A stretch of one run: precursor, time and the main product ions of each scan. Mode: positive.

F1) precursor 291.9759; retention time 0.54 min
-----
[90.9772,45.0]
[177.9637,6.4]
[250.9498,38.3]
[268.9606,100.0]
-----

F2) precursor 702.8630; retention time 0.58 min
-----
[90.9772,42.3]
[158.9642,51.7]
[226.9515,100.0]
[294.9384,4.6]
[362.9262,17.7]
[430.9141,5.2]
-----

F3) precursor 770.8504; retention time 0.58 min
-----
[90.9772,36.4]
[158.9642,42.1]
[226.9515,100.0]
[362.9261,20.8]
[430.9137,9.8]
-----

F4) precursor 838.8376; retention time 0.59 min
-----
[90.9772,32.7]
[158.9642,42.7]
[226.9515,100.0]
[294.9391,4.2]
[362.9264,25.9]
[430.9133,16.5]
-----

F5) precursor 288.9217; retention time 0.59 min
-----
[90.9772,100.0]
[136.0619,12.5]
[220.9346,35.5]
-----

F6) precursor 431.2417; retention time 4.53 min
-----
[90.9772,12.5]
[158.9640,9.0]
[226.9517,8.1]
[310.2260,2.3]
[413.2292,18.8]
[431.2406,100.0]
-----

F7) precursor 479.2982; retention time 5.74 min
-----
[393.2250,36.3]
[461.2876,64.9]
[479.2980,100.0]
-----

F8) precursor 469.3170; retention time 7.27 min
-----
[89.0604,4.7]
[279.1566,100.0]
[294.1814,7.0]
[295.1880,47.4]
[437.2866,18.3]
[469.3232,37.1]
-----

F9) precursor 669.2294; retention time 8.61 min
-----
[521.2284,61.6]
[537.1446,6.6]
[537.2237,100.0]
[565.2210,24.4]
[575.2057,8.0]
[581.2110,13.6]
[593.2136,45.8]
[607.2275,6.9]
[609.2047,13.8]
[625.2390,12.2]
-----

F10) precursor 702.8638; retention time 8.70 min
-----
[90.9772,42.5]
[158.9641,48.9]
[226.9515,100.0]
[362.9266,21.6]
[430.9141,5.0]
-----

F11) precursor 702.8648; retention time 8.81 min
-----
[90.9772,38.9]
[158.9641,55.8]
[226.9516,100.0]
[362.9261,18.4]
[430.9146,4.9]
-----

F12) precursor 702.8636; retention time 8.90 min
-----
[90.9772,44.6]
[158.9642,54.7]
[226.9516,100.0]
[294.9393,4.3]
[362.9258,19.0]
[430.9144,5.5]
-----

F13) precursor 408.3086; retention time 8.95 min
-----
[81.0191,89.8]
[94.0269,36.3]
[136.0735,12.5]
[150.0887,15.5]
[164.1046,13.2]
[178.1205,17.0]
[206.1514,15.2]
[221.1753,30.6]
[250.1776,100.0]
[266.1723,29.8]
-----

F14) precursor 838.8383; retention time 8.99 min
-----
[90.9771,28.1]
[158.9640,41.5]
[226.9290,5.1]
[226.9515,100.0]
[294.9387,5.8]
[362.9259,28.4]
[430.9119,15.0]
-----

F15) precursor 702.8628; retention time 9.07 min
-----
[90.9772,33.4]
[158.9641,48.1]
[226.9515,100.0]
[294.9396,5.3]
[362.9267,14.0]
-----

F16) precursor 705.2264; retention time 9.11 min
-----
[561.2242,83.4]
[583.2061,100.0]
[599.1977,5.1]
[605.2128,12.1]
[627.1949,26.1]
[659.2172,8.7]
-----

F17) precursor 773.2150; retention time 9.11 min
-----
[366.4301,7.4]
[538.2589,7.5]
[561.2270,73.9]
[568.1807,7.4]
[583.2054,100.0]
[605.1927,27.4]
[627.1938,40.0]
[649.1752,23.1]
[659.2195,19.9]
[681.2042,55.8]
-----

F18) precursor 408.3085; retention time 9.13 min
-----
[81.0191,90.9]
[94.0269,34.9]
[136.0735,12.4]
[150.0894,13.6]
[164.1051,16.1]
[178.1205,18.8]
[192.1368,12.2]
[221.1751,29.2]
[250.1777,100.0]
[266.1729,17.1]
-----

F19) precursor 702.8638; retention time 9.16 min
-----
[90.9772,33.4]
[158.9641,45.8]
[226.9515,100.0]
[362.9262,16.0]
-----

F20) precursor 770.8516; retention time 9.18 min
-----
[90.9771,38.2]
[158.9641,50.2]
[226.9514,100.0]
[294.9396,5.1]
[362.9264,18.7]
[430.9126,8.7]
-----

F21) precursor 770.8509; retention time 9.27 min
-----
[90.9772,34.6]
[158.9642,42.9]
[226.9515,100.0]
[294.9394,6.3]
[362.9268,16.8]
[430.9132,7.0]
-----

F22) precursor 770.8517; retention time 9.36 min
-----
[90.9772,35.0]
[158.9642,48.9]
[226.9515,100.0]
[362.9269,16.3]
[430.9121,8.8]
-----

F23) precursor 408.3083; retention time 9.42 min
-----
[81.0192,85.2]
[94.0269,36.8]
[136.0736,14.3]
[150.0894,20.0]
[164.1050,23.9]
[178.1208,15.3]
[192.1363,15.4]
[221.1754,28.9]
[250.1776,100.0]
[266.1732,23.8]
-----

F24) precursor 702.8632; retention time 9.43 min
-----
[90.9772,39.1]
[158.9642,47.0]
[226.9515,100.0]
[294.9382,5.2]
[362.9265,16.4]
[430.9130,4.8]
-----

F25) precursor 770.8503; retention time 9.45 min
-----
[90.9772,35.4]
[158.9642,49.0]
[226.9515,100.0]
[362.9263,25.0]
[430.9139,10.8]
-----

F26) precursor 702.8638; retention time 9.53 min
-----
[90.9772,37.5]
[158.9641,53.9]
[226.9515,100.0]
[294.9383,4.7]
[362.9267,15.8]
[430.9135,4.2]
-----

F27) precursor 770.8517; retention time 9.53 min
-----
[90.9772,36.3]
[158.9641,45.0]
[226.9515,100.0]
[362.9267,18.1]
[430.9132,9.2]
-----

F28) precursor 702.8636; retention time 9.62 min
-----
[90.9772,40.4]
[158.9642,54.3]
[226.9516,100.0]
[294.9388,4.1]
[362.9263,17.9]
[430.9138,5.7]
-----

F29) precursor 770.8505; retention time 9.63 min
-----
[90.9772,35.8]
[158.9642,45.8]
[226.9515,100.0]
[362.9260,20.6]
[430.9140,8.8]
-----

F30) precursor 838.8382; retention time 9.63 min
-----
[90.9771,32.7]
[158.9641,42.7]
[226.9516,100.0]
[362.9260,20.5]
[430.9140,14.6]
-----

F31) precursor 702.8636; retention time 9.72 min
-----
[90.9772,38.8]
[158.9642,53.0]
[226.9516,100.0]
[362.9264,19.2]
[430.9140,5.5]
-----

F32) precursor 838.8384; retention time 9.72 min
-----
[90.9772,32.0]
[158.9641,48.3]
[226.9516,100.0]
[362.9262,23.8]
[430.9138,16.3]
-----

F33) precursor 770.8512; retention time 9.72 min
-----
[90.9772,39.6]
[158.9641,52.1]
[226.9516,100.0]
[362.9263,17.8]
[430.9146,9.0]
-----

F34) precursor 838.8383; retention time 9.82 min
-----
[90.9772,30.6]
[158.9641,47.3]
[226.9515,100.0]
[294.9368,4.1]
[362.9263,23.6]
[430.9138,15.6]
-----

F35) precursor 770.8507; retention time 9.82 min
-----
[90.9772,33.8]
[158.9641,44.0]
[226.9515,100.0]
[362.9259,17.6]
[430.9137,9.8]
-----

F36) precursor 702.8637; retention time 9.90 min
-----
[90.9772,35.8]
[158.9642,47.9]
[226.9516,100.0]
[294.9390,4.4]
[362.9262,17.4]
[430.9151,4.8]
-----

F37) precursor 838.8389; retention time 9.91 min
-----
[90.9772,29.9]
[158.9641,44.3]
[226.9516,100.0]
[362.9262,20.7]
[430.9135,17.6]
-----

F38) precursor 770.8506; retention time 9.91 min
-----
[90.9772,34.6]
[158.9642,47.7]
[226.9516,100.0]
[362.9261,20.7]
[430.9137,8.4]
-----

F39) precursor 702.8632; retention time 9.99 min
-----
[90.9772,41.2]
[158.9642,49.2]
[226.9516,100.0]
[362.9265,17.5]
[430.9130,4.8]
-----

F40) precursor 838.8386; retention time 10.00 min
-----
[90.9772,30.7]
[158.9642,46.6]
[226.9516,100.0]
[362.9260,21.7]
[430.9139,17.1]
-----

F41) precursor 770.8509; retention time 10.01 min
-----
[90.9772,35.8]
[158.9642,49.9]
[226.9515,100.0]
[362.9263,20.3]
[430.9126,7.6]
-----

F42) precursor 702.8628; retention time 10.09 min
-----
[90.9772,37.0]
[158.9642,50.8]
[226.9516,100.0]
[294.9388,4.5]
[362.9262,17.5]
[430.9131,5.0]
-----

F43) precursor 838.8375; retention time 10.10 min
-----
[90.9772,30.5]
[158.9642,48.3]
[226.9516,100.0]
[362.9265,24.1]
[430.9140,16.5]
-----

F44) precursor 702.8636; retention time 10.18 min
-----
[90.9772,39.0]
[158.9642,49.1]
[226.9516,100.0]
[294.9395,4.1]
[362.9265,17.7]
-----

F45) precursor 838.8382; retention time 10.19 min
-----
[90.9772,30.9]
[158.9642,42.9]
[226.9516,100.0]
[294.9387,4.6]
[362.9264,22.8]
[430.9139,18.2]
-----

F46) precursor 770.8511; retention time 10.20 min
-----
[90.9772,33.3]
[158.9642,42.7]
[226.9516,100.0]
[362.9261,19.0]
[430.9131,8.0]
-----

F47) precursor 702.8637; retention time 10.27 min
-----
[90.9772,41.7]
[158.9642,51.3]
[226.9516,100.0]
[294.9388,4.0]
[362.9263,16.4]
[430.9155,4.2]
-----

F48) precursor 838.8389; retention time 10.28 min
-----
[90.9772,26.0]
[158.9642,45.5]
[226.9516,100.0]
[362.9267,22.2]
[430.9138,16.7]
-----

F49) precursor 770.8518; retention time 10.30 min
-----
[90.9772,37.4]
[158.9642,49.7]
[226.9516,100.0]
[362.9264,19.4]
[430.9145,8.9]
-----

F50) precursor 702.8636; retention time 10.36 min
-----
[90.9772,40.2]
[158.9642,49.4]
[226.9515,100.0]
[362.9264,17.5]
[430.9142,4.4]
-----

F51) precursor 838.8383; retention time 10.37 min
-----
[90.9772,30.8]
[158.9641,40.3]
[226.9515,100.0]
[294.9385,4.7]
[362.9264,22.0]
[430.9133,16.9]
-----

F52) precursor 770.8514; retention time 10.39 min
-----
[90.9772,36.8]
[158.9642,45.3]
[226.9516,100.0]
[362.9264,19.8]
[430.9133,9.7]
-----

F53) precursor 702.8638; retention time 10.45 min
-----
[90.9772,40.5]
[158.9642,49.7]
[226.9516,100.0]
[294.9384,4.3]
[362.9264,17.9]
-----

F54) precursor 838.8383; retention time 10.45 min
-----
[90.9772,31.9]
[158.9642,47.2]
[226.9516,100.0]
[294.9391,6.1]
[362.9266,22.7]
[430.9135,18.3]
-----

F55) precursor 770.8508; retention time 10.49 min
-----
[90.9772,37.8]
[158.9642,48.7]
[226.9515,100.0]
[362.9265,19.6]
[430.9135,9.2]
-----

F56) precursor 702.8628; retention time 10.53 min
-----
[90.9772,37.9]
[158.9642,49.4]
[226.9516,100.0]
[294.9387,5.2]
[362.9264,18.9]
-----

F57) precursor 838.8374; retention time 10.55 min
-----
[90.9772,30.1]
[158.9642,43.0]
[226.9516,100.0]
[362.9263,22.1]
[430.9142,16.9]
-----

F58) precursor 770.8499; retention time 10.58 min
-----
[90.9772,34.9]
[158.9642,44.9]
[226.9515,100.0]
[362.9263,18.8]
[430.9130,8.6]
-----

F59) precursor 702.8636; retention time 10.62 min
-----
[90.9772,38.0]
[158.9642,50.5]
[226.9516,100.0]
[294.9394,4.7]
[362.9265,17.1]
[430.9139,4.1]
-----

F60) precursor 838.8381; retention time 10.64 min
-----
[90.9772,30.3]
[158.9642,44.5]
[226.9516,100.0]
[362.9264,24.7]
[430.9137,16.4]
-----

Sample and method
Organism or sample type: Stachytarpheta cayennensis
Mass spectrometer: Q Exactive
Preparation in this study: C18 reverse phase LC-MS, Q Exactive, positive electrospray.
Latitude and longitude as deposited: 21.64 N, 158.07 W
Material: plant
Method: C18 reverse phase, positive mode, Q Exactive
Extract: methanol-water (4:1)
Study: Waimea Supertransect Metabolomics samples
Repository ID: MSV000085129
